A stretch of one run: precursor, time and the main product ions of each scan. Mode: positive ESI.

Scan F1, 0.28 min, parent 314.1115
**S > 30 %** 196.878	180.904	314.111
**M 5–30 %** 212.852	194.919	215.964	198.877	225.868
**W ≤ 5 %** 110.887	53.016

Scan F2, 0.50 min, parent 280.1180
**S > 30 %** 120.081	280.120	234.113	262.108	70.066	132.081
**M 5–30 %** 156.102	131.058	101.060	134.096

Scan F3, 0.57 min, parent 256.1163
**S > 30 %** 256.116
**M 5–30 %** 84.081	239.089	100.076	101.060	70.066	238.107	138.055	173.794	112.076

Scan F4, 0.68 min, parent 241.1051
**S > 30 %** 241.104
**M 5–30 %** 175.005	156.995	198.021	218.995	154.979	172.990	138.984	90.948	101.059

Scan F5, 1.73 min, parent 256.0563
**S > 30 %** 256.056	233.011	140.068
**M 5–30 %** 107.049	189.050	187.035	149.132	100.937	53.038

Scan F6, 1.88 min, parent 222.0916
**S > 30 %** 222.092
**M 5–30 %** 199.996	219.856	129.083

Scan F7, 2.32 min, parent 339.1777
**S > 30 %** 339.179
**M 5–30 %** 86.097	174.055	153.115	263.197	97.097	52.055

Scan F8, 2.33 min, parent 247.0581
**S > 30 %** 247.057
**M 5–30 %** 86.097	87.100	124.087	216.775	214.070	55.904

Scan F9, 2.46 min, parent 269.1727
**S > 30 %** 269.173
**M 5–30 %** 127.076	109.065	223.145	85.065	95.060	81.070	251.128
**W ≤ 5 %** 155.070	205.123

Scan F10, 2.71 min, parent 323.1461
**S > 30 %** 323.146
**M 5–30 %** 81.069	100.076	305.137	185.085	296.997
**W ≤ 5 %** 70.065	148.906	84.081	152.187

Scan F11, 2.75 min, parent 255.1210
**S > 30 %** 255.121
**M 5–30 %** 149.096	163.112	226.145	121.101	107.049	144.081	237.109	91.054	145.101

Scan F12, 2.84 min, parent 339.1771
**S > 30 %** 339.178
**M 5–30 %** 321.180	196.097
**W ≤ 5 %** 270.828	296.899	97.993	69.883	61.007

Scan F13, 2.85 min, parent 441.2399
**S > 30 %** 316.155
**M 5–30 %** 243.126	317.158	84.081
**W ≤ 5 %** 171.187	218.809

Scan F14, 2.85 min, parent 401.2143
**S > 30 %** 401.213
**M 5–30 %** 86.096	70.065

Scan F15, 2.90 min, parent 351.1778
**S > 30 %** 351.178
**M 5–30 %** 86.096	123.117	251.107	252.110	84.081	157.134	216.124	334.203	202.107

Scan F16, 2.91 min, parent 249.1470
**S > 30 %** 249.146
**M 5–30 %** 107.086
**W ≤ 5 %** 135.081	121.064	95.049	165.000	105.070	145.065	189.128	163.075

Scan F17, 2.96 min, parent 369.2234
**S > 30 %** 369.226
**M 5–30 %** 209.078	84.081	351.227	205.070	330.722	330.818
**W ≤ 5 %** 127.122	100.881	71.032

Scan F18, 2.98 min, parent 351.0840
**S > 30 %** 351.088
**M 5–30 %** 333.170	202.107	293.136	243.147	230.255	84.081	269.094	191.865	91.062

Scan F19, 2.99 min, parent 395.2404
**S > 30 %** 395.245
**M 5–30 %** 120.081	86.097	152.978	177.077	201.126	70.065	214.198	66.030	78.086

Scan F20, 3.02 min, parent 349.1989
**S > 30 %** 349.200
**M 5–30 %** 86.097	157.134	331.187
**W ≤ 5 %** 174.109	95.049

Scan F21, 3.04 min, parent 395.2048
**S > 30 %** 395.203	86.097
**M 5–30 %** 95.902	322.867	110.971	174.017	51.985	59.937

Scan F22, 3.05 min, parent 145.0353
**S > 30 %** 122.019
**M 5–30 %** 97.008	117.070	121.966
**W ≤ 5 %** 104.008

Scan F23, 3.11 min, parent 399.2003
**S > 30 %** 399.197
**M 5–30 %** 381.188	160.876	180.202	51.028

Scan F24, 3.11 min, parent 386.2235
**S > 30 %** 386.220
**M 5–30 %** 188.128	170.117	354.190	77.096	268.219	340.249	258.014	256.960

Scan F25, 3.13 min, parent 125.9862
**S > 30 %** 84.960
**M 5–30 %** 102.970	56.965	55.055	120.981
**W ≤ 5 %** 81.070	107.085	79.054	83.086	69.034

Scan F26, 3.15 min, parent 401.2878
**S > 30 %** 401.287
**M 5–30 %** 86.097	166.873

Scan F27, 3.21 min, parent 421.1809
**S > 30 %** 233.076	383.165
**M 5–30 %** 401.175	251.087	421.175
**W ≤ 5 %** 234.080	337.159	189.112	355.169	97.101

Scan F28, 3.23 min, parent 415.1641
**S > 30 %** 245.070	263.081
**M 5–30 %** 415.164	227.059
**W ≤ 5 %** 246.074	264.084	209.048

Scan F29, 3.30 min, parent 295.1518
**S > 30 %** 295.152	249.091
**M 5–30 %** 221.096	231.080	250.095	267.102	277.086	277.142	107.049
**W ≤ 5 %** 123.042

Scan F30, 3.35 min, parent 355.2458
**S > 30 %** 355.246
**M 5–30 %** 86.097
**W ≤ 5 %** 84.081	208.153	140.889	93.940	76.948	63.925

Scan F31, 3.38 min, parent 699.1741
**S > 30 %** 387.076	369.065	343.086	325.075
**M 5–30 %** 388.079	249.044	361.173	370.068	344.090
**W ≤ 5 %** 317.107

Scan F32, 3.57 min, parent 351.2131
**S > 30 %** 351.215
**M 5–30 %** 333.206	166.086	81.070
**W ≤ 5 %** 95.086	148.076	315.970	109.090	149.094

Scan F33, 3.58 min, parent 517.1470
**S > 30 %** 517.147
**M 5–30 %** 473.157	89.059
**W ≤ 5 %** 88.009	478.551	487.245	159.979	59.989	75.873	101.132

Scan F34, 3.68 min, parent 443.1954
**S > 30 %** 259.086	277.096	443.195
**M 5–30 %** 241.075	260.089
**W ≤ 5 %** 278.099	302.195	223.065	177.055	160.097

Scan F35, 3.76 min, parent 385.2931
**S > 30 %** 385.294
**M 5–30 %** 123.042	86.097
**W ≤ 5 %** 137.057	123.117	317.068	139.090	81.070	181.977	84.081

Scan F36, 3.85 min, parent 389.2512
**S > 30 %** 389.252
**W ≤ 5 %** 371.184	268.285	129.062	67.933

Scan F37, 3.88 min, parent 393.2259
**S > 30 %** 393.225
**M 5–30 %** 375.215	145.102	159.116	107.085	208.947	127.950	147.118

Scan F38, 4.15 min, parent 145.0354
**S > 30 %** 122.019
**M 5–30 %** 121.966	97.008
**W ≤ 5 %** 117.070	104.009	84.960

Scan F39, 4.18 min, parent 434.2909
**S > 30 %** 434.294
**M 5–30 %** 107.049	417.099
**W ≤ 5 %** 95.085	160.900

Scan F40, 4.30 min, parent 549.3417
**S > 30 %** 300.183	299.176
**M 5–30 %** 549.343	301.189	425.269	424.260
**W ≤ 5 %** 426.273	227.155	123.042	241.171

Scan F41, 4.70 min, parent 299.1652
**S > 30 %** 299.167
**M 5–30 %** 109.101	146.975	55.019

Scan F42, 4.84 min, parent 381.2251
**S > 30 %** 381.225
**M 5–30 %** 293.175	107.086	95.086	363.147	256.194	193.083	109.064	169.101	109.102

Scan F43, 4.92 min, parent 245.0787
**S > 30 %** 245.079
**M 5–30 %** 184.206	83.086	192.804	79.869

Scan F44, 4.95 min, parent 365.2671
**S > 30 %** 365.268
**W ≤ 5 %** 126.053	307.272	347.255	262.216	240.233	185.171	176.892	57.942	52.073

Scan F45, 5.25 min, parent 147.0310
**S > 30 %** 124.015
**M 5–30 %** 123.964	142.026	122.019
**W ≤ 5 %** 147.031	97.008	119.049	119.086	105.070	91.054

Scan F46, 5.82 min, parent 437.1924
**S > 30 %** 437.192
**M 5–30 %** 109.101	123.042	312.779	95.086	372.111	374.131	395.173	234.131	252.723

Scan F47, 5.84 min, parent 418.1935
**S > 30 %** 395.178	377.167	299.189
**M 5–30 %** 295.195	170.964	188.975	313.206	317.200	396.181	56.965

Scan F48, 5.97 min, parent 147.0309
**S > 30 %** 124.015
**M 5–30 %** 123.964	142.026
**W ≤ 5 %** 122.019	147.031	97.008	64.928	119.086	119.049	105.954

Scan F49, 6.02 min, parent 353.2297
**S > 30 %** 353.231
**M 5–30 %** 123.042	181.084	268.234	105.027	334.265	69.070	215.213	81.070
**W ≤ 5 %** 109.102

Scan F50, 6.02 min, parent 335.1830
**S > 30 %** 335.184
**M 5–30 %** 167.799

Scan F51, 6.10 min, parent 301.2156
**S > 30 %** 301.216
**M 5–30 %** 227.179	157.101	173.132	119.086	135.117	283.243	81.070	155.087	187.111

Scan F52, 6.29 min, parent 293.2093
**S > 30 %** 293.209
**M 5–30 %** 95.086	235.094	81.070	275.202	107.086	97.101	69.070	193.082	251.840

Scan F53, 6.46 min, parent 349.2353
**S > 30 %** 293.136	123.042	221.115	237.109	119.086	210.045
**M 5–30 %** 92.974	63.051

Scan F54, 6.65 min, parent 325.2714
**S > 30 %** 325.272
**M 5–30 %** 237.110	95.086	123.042	193.083	179.068
**W ≤ 5 %** 89.929	74.911

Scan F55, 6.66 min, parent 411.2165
**S > 30 %** 411.215
**M 5–30 %** 149.096	147.117	282.895	123.042
**W ≤ 5 %** 95.085	245.118	89.060	82.045	50.916

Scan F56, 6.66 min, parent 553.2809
**S > 30 %** 553.283
**M 5–30 %** 523.272	495.276
**W ≤ 5 %** 525.292	453.267	524.274	161.177	52.011	57.947	64.965

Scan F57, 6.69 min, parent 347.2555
**S > 30 %** 347.257
**M 5–30 %** 135.126

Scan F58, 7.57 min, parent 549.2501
**S > 30 %** 549.250
**M 5–30 %** 521.257	421.238	493.260	151.008	433.205
**W ≤ 5 %** 80.027	57.994

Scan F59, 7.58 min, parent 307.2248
**S > 30 %** 307.224
**M 5–30 %** 249.110
**W ≤ 5 %** 123.042	90.977	242.120	193.086	88.099	80.015

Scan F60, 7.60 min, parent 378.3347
**S > 30 %** 378.336
**M 5–30 %** 122.829	103.047	70.113	110.224	53.493	53.145

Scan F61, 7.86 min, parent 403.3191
**S > 30 %** 403.319
**M 5–30 %** 171.138	123.041	246.829
**W ≤ 5 %** 157.867	204.038	140.095	61.973

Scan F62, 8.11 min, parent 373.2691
**S > 30 %** 373.270	62.982
**W ≤ 5 %** 104.993	117.406	181.617	105.225	311.432	131.703	200.595	147.729

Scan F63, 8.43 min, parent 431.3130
**S > 30 %** 431.311	90.977	158.964	226.952
**M 5–30 %** 123.042

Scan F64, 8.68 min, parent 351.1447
**S > 30 %** 293.136	123.042
**M 5–30 %** 351.140	237.110	235.095	179.069	233.116	283.222	235.129	114.134

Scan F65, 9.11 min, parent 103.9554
**S > 30 %** 62.929
**M 5–30 %** 58.066

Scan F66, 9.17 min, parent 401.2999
**S > 30 %** 401.300
**M 5–30 %** 123.042	137.057
**W ≤ 5 %** 302.947	306.352	117.838	115.128

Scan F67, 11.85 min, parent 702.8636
**S > 30 %** 226.952	158.964	90.977
**M 5–30 %** 362.927
**W ≤ 5 %** 137.033	90.944

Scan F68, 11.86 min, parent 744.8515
**S > 30 %** 200.952	64.978
**M 5–30 %** 336.928	226.953	398.412	158.965	160.897	484.586
**W ≤ 5 %** 638.640	146.979

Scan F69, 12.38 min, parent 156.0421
**S > 30 %** 113.964	156.042	72.937	131.974
**M 5–30 %** 90.948	115.964	114.965	74.097	130.063	133.976

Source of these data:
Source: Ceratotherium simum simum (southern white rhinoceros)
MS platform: Q Exactive
Setting: zoo
Latitude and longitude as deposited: 32.88 N, 117.23 W
Method: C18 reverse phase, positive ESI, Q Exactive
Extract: methanol-water (1:1)
Sex: female
Health: healthy
Material: feces
Project: SD Zoo - Rhino fecal samples 2019
MassIVE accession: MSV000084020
